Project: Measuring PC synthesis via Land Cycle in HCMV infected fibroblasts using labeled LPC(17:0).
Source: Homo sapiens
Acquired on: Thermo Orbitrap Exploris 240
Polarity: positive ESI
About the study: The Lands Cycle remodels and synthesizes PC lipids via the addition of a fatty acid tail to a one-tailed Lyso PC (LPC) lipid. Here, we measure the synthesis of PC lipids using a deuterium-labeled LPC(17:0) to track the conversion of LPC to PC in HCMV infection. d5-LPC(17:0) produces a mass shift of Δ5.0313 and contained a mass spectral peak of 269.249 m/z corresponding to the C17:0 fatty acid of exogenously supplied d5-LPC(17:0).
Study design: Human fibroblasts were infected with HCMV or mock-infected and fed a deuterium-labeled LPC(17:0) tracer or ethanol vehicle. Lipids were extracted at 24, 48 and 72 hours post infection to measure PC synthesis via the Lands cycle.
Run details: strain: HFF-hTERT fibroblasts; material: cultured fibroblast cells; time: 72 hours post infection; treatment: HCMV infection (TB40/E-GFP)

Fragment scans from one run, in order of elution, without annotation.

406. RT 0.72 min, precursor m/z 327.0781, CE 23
```
- 53.0137 <0.400>
- 77.0141 <0.412>
- 126.0069 <0.418>
- 327.0786 <1.000>
```

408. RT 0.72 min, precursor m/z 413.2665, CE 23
```
- 134.4182 <0.171>
- 141.2267 <0.169>
- 145.6903 <0.175>
- 159.6567 <0.214>
- 171.6713 <0.176>
- 224.3844 <0.162>
- 235.1599 <0.209>
- 257.5988 <0.172>
- 398.0788 <0.197>
- 413.2653 <1.000>
```

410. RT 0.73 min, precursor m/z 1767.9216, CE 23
```
- 184.3861 <0.858>
- 188.4405 <0.889>
- 210.1014 <0.900>
- 298.3910 <0.806>
- 337.2022 <0.903>
- 624.7031 <0.958>
- 723.6468 <0.879>
- 1113.7308 <0.986>
- 1312.3579 <0.911>
- 1694.9349 <1.000>
```

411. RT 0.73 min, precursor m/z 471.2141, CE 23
```
- 56.0661 <0.147>
- 57.9011 <0.140>
- 88.9514 <0.159>
- 120.0716 <0.181>
- 187.8695 <0.152>
- 471.2127 <1.000>
```

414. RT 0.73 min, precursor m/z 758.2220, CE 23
```
- 149.0451 <0.126>
- 202.0887 <0.075>
- 221.0848 <0.165>
- 225.0434 <0.112>
- 239.0953 <0.200>
- 281.0508 <0.294>
- 295.1039 <0.131>
- 299.0617 <1.000>
- 341.0182 <0.120>
- 355.0706 <0.405>
- 359.0290 <0.341>
- 415.0369 <0.359>
- 429.0891 <0.656>
- 503.1077 <0.547>
```

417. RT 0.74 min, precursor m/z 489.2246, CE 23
```
- 85.9190 <0.903>
- 209.9532 <0.935>
- 213.1880 <0.849>
- 295.1672 <1.000>
```

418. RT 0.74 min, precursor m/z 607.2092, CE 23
```
- 145.0000 <0.879>
- 412.9969 <0.696>
- 473.8521 <0.791>
- 604.8110 <1.000>
```

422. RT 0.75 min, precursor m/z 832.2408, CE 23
```
- 239.0953 <0.152>
- 281.0512 <0.169>
- 299.0621 <0.296>
- 355.0698 <1.000>
- 356.2291 <0.096>
- 359.0283 <0.153>
- 415.0365 <0.132>
- 429.0913 <0.105>
- 550.4686 <0.084>
```

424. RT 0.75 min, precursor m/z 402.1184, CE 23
```
- 62.6228 <1.000>
- 73.0789 <0.862>
- 341.7451 <0.938>
```

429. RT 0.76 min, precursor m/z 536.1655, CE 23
```
- 71.9248 <0.367>
- 81.8674 <0.492>
- 105.8571 <0.352>
- 281.0520 <0.481>
- 299.0616 <1.000>
- 352.6555 <0.364>
- 359.0309 <0.363>
- 415.0370 <0.971>
- 464.2363 <0.344>
```

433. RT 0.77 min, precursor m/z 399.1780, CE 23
```
- 106.0617 <0.026>
- 251.9825 <0.026>
- 297.3716 <0.027>
- 399.1776 <1.000>
```

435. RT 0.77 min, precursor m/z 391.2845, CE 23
```
- 94.0523 <0.734>
- 124.1602 <0.724>
- 126.1601 <0.776>
- 156.0889 <1.000>
- 299.3020 <0.805>
- 364.7743 <0.819>
- 367.8979 <0.759>
```

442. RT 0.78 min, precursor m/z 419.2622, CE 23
```
- 56.9334 <0.520>
- 119.1298 <0.569>
- 152.8216 <0.565>
- 158.0939 <0.541>
- 202.0887 <1.000>
- 248.9510 <0.555>
- 316.9878 <0.558>
- 339.9137 <0.592>
- 396.1803 <0.560>
- 416.5098 <0.554>
```

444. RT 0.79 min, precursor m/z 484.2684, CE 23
```
- 51.9061 <0.732>
- 62.0866 <0.762>
- 106.0527 <0.679>
- 107.0823 <0.648>
- 136.1446 <0.770>
- 221.8672 <0.706>
- 449.0321 <1.000>
```

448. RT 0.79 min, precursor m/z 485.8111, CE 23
```
- 105.1347 <0.945>
- 172.9272 <0.947>
- 185.0925 <0.930>
- 221.0547 <0.971>
- 245.9804 <0.972>
- 296.9467 <1.000>
- 313.2714 <0.898>
- 348.8957 <0.954>
```

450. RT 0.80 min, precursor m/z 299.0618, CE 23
```
- 52.0706 <0.602>
- 94.8609 <0.490>
- 120.0335 <0.513>
- 204.9234 <0.516>
- 225.1268 <1.000>
- 234.2519 <0.460>
- 248.0034 <0.486>
```

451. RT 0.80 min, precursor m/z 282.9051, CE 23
```
- 157.0242 <0.953>
- 170.1156 <1.000>
```

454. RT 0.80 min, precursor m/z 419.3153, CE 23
```
- 59.9682 <0.745>
- 126.8674 <0.707>
- 159.8583 <0.810>
- 287.3067 <0.944>
- 350.8936 <1.000>
- 362.6732 <0.847>
- 416.8588 <0.826>
```

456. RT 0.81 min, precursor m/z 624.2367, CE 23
```
- 198.1252 <0.633>
- 205.2332 <0.659>
- 239.0951 <0.754>
- 295.1036 <1.000>
- 331.0375 <0.758>
- 335.8643 <0.637>
- 342.6710 <0.688>
- 353.3354 <0.596>
- 358.0518 <0.799>
- 369.1207 <0.740>
- 389.7964 <0.583>
- 581.4490 <0.744>
```

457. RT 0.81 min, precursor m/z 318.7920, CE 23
```
- 50.0408 <0.757>
- 51.0810 <0.720>
- 52.9992 <0.773>
- 72.0042 <0.874>
- 101.9003 <0.811>
- 101.9714 <0.767>
- 117.0309 <1.000>
- 168.9358 <0.774>
```

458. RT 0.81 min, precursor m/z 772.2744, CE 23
```
- 80.9479 <1.000>
- 128.1407 <0.760>
- 132.9443 <0.789>
- 134.9272 <0.708>
- 142.0647 <0.722>
- 202.9348 <0.721>
- 221.0837 <0.760>
- 239.0590 <0.732>
- 342.7617 <0.722>
```

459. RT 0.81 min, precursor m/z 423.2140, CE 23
```
- 107.9221 <0.071>
- 120.0466 <0.073>
- 203.0699 <0.082>
- 236.1375 <0.063>
- 423.2136 <1.000>
```

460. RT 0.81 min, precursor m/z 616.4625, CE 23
```
- 129.1643 <0.934>
- 129.1705 <0.947>
- 136.0693 <0.793>
- 145.0309 <0.872>
- 177.1125 <1.000>
- 210.9226 <0.890>
- 304.7663 <0.906>
- 427.4805 <0.882>
```

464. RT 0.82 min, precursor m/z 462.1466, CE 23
```
- 80.9176 <0.934>
- 135.9652 <0.823>
- 279.1655 <1.000>
- 448.3573 <0.828>
```

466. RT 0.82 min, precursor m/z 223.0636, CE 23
```
- 53.0712 <0.117>
- 131.1714 <0.117>
- 170.1315 <0.124>
- 223.0637 <1.000>
```

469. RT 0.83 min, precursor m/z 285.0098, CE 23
```
- 125.1386 <0.955>
- 146.1296 <1.000>
- 159.0640 <0.974>
```

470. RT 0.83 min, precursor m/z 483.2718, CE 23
```
- 59.0838 <0.133>
- 69.9993 <0.141>
- 97.0985 <0.129>
- 366.7615 <0.130>
- 444.0786 <0.141>
- 483.2706 <1.000>
```

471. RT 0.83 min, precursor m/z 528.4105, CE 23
```
- 68.3267 <0.752>
- 96.7569 <0.776>
- 98.3365 <0.734>
- 121.3770 <0.977>
- 132.1986 <0.817>
- 173.6932 <0.801>
- 187.1445 <0.809>
- 247.4725 <0.863>
- 249.9804 <0.764>
- 288.6295 <1.000>
- 325.3386 <0.840>
- 333.5023 <0.849>
```

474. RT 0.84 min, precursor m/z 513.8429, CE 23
```
- 56.3309 <0.839>
- 82.9268 <0.779>
- 107.7031 <0.929>
- 121.5283 <1.000>
- 243.9596 <0.862>
- 412.1538 <0.985>
```

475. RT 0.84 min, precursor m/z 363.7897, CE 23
```
- 111.0203 <0.860>
- 111.0484 <0.844>
- 128.8788 <0.839>
- 220.8900 <1.000>
- 302.8291 <0.961>
- 359.4102 <0.886>
```

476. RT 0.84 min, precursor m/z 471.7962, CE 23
```
- 69.9246 <1.000>
- 73.8912 <0.893>
- 78.8815 <0.912>
- 82.0110 <0.976>
- 82.0139 <0.971>
- 121.1120 <0.864>
- 183.0957 <0.907>
- 247.0471 <0.870>
- 367.7759 <0.789>
```

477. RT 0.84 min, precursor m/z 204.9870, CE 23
```
- 76.0209 <0.111>
- 88.9780 <0.149>
- 204.9869 <1.000>
```

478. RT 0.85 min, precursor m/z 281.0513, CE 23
```
- 76.9451 <0.633>
- 78.8913 <0.596>
- 194.1806 <0.705>
- 242.9974 <0.622>
- 281.0498 <1.000>
```

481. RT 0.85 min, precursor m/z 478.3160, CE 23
```
- 85.0301 <0.815>
- 107.8442 <1.000>
- 140.9881 <0.806>
- 248.8007 <0.876>
- 322.9149 <0.870>
```

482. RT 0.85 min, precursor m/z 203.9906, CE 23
```
- 80.0608 <0.188>
- 88.9783 <0.233>
- 124.9909 <0.206>
- 127.8293 <0.169>
- 156.8891 <0.226>
- 202.0654 <0.344>
- 203.9908 <1.000>
```

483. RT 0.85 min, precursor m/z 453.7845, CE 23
```
- 363.7896 <1.000>
- 379.0551 <0.588>
- 408.7875 <0.693>
```

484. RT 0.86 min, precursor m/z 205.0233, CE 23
```
- 88.9782 <0.204>
- 92.0698 <0.128>
- 101.1164 <0.104>
- 127.9386 <0.106>
- 192.2336 <0.121>
- 205.0233 <1.000>
```

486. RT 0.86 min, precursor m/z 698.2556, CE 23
```
- 74.9153 <0.448>
- 79.9781 <0.485>
- 80.9476 <0.561>
- 106.9083 <0.439>
- 147.1584 <0.415>
- 161.9389 <0.477>
- 239.0955 <1.000>
- 264.2328 <0.510>
- 295.1030 <0.848>
- 342.2555 <0.451>
- 560.2319 <0.510>
- 561.3665 <0.489>
- 629.5690 <0.473>
```

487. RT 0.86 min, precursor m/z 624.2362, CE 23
```
- 68.3902 <0.890>
- 84.1261 <0.885>
- 124.4176 <0.993>
- 362.5468 <1.000>
```

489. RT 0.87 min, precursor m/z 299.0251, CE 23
```
- 51.0666 <0.974>
- 75.0998 <0.955>
- 115.0186 <0.907>
- 120.8330 <0.914>
- 136.0809 <0.986>
- 267.0387 <1.000>
```

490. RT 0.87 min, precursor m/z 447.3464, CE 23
```
- 52.9595 <0.707>
- 95.9854 <0.818>
- 163.1627 <0.755>
- 193.8686 <0.746>
- 214.9748 <0.717>
- 266.9208 <0.690>
- 294.7742 <1.000>
- 320.3051 <0.938>
- 429.1453 <0.903>
```

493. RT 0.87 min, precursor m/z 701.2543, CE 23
```
- 218.7576 <0.895>
- 268.2028 <0.924>
- 439.4128 <1.000>
- 479.8429 <0.911>
- 497.7374 <0.854>
- 628.5125 <0.964>
```

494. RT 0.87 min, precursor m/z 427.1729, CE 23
```
- 79.0350 <0.425>
- 88.9778 <0.407>
- 116.9520 <0.395>
- 427.1720 <1.000>
```

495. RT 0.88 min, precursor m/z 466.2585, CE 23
```
- 54.6193 <0.833>
- 62.5980 <0.953>
- 70.3087 <0.794>
- 93.9891 <0.964>
- 107.5073 <0.847>
- 214.9676 <1.000>
- 384.5595 <0.900>
- 445.2218 <0.874>
```

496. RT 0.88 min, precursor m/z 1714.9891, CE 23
```
- 712.5889 <0.805>
- 1378.2001 <1.000>
```

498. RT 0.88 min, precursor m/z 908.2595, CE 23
```
- 187.0394 <0.995>
- 226.7808 <0.884>
- 229.9618 <0.908>
- 266.0549 <0.985>
- 374.7413 <0.861>
- 489.3341 <0.868>
- 561.8434 <1.000>
- 827.3914 <0.925>
- 830.6906 <0.920>
```

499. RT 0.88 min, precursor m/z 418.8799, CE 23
```
- 91.0870 <0.505>
- 107.1264 <0.472>
- 202.0888 <1.000>
- 251.8270 <0.478>
- 332.9111 <0.501>
```

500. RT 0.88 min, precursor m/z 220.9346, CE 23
```
- 52.9333 <0.139>
- 69.3997 <0.144>
- 74.5720 <0.146>
- 79.3144 <0.140>
- 90.9766 <1.000>
- 110.3010 <0.144>
- 117.4843 <0.164>
- 137.5228 <0.134>
- 178.7221 <0.142>
```

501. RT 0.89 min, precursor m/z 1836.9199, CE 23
```
- 180.5116 <0.805>
- 187.9637 <0.778>
- 243.3047 <0.957>
- 285.7729 <0.857>
- 361.5099 <0.699>
- 376.3882 <0.771>
- 443.7339 <0.904>
- 628.2316 <0.785>
- 1781.2053 <1.000>
```

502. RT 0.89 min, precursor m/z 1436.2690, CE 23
```
- 170.0623 <0.792>
- 272.9593 <0.892>
- 500.1649 <0.900>
- 647.3462 <0.762>
- 1254.6859 <1.000>
```

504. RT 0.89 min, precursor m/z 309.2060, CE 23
```
- 54.7451 <0.908>
- 65.1266 <0.822>
- 71.9275 <0.976>
- 86.3505 <1.000>
- 121.3949 <0.797>
- 135.2858 <0.858>
- 294.3716 <0.865>
```

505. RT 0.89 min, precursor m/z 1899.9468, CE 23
```
- 153.3238 <0.694>
- 200.5060 <0.828>
- 213.7151 <0.724>
- 347.8256 <0.767>
- 424.4425 <0.829>
- 496.9963 <0.723>
- 1363.5258 <0.870>
- 1827.0698 <1.000>
```

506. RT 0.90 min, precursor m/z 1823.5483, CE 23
```
- 175.3541 <0.882>
- 233.2594 <0.856>
- 537.7906 <0.767>
- 752.0236 <1.000>
- 1026.6355 <0.992>
```

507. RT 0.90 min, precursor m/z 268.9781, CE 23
```
- 78.9871 <0.904>
- 98.0703 <0.955>
- 113.0412 <0.883>
- 178.1412 <1.000>
```

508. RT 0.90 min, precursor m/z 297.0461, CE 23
```
- 55.6185 <0.457>
- 69.6440 <0.505>
- 137.6260 <0.451>
- 235.8179 <0.504>
- 243.4819 <0.444>
- 297.0452 <1.000>
```

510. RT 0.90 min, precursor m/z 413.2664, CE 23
```
- 59.0044 <0.220>
- 181.7906 <0.163>
- 209.8964 <0.193>
- 220.7485 <0.174>
- 413.2653 <1.000>
```

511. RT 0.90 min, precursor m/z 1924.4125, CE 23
```
- 194.0754 <0.825>
- 215.4913 <0.943>
- 447.8011 <0.857>
- 498.9886 <0.878>
- 797.8860 <0.894>
- 1124.2898 <0.954>
- 1124.7227 <0.921>
- 1546.3213 <1.000>
- 1604.4132 <0.958>
```

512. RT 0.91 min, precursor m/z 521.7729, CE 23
```
- 84.9985 <0.830>
- 114.0025 <0.801>
- 191.0627 <1.000>
- 191.0754 <0.838>
- 204.7887 <0.864>
- 405.9199 <0.889>
```

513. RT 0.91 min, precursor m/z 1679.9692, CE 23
```
- 150.4713 <0.809>
- 156.8930 <0.848>
- 183.8568 <0.891>
- 210.5320 <0.768>
- 306.2034 <0.871>
- 326.5879 <0.863>
- 451.5112 <0.894>
- 580.8382 <1.000>
- 1065.4199 <0.915>
```

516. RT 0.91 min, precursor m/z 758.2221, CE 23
```
- 149.0449 <0.115>
- 167.0557 <0.109>
- 221.0852 <0.113>
- 239.0954 <0.168>
- 281.0507 <0.325>
- 295.1029 <0.057>
- 299.0617 <1.000>
- 341.0179 <0.066>
- 355.0697 <0.390>
- 359.0286 <0.312>
- 415.0370 <0.424>
- 429.0884 <0.604>
- 503.1077 <0.520>
- 758.2204 <0.076>
```
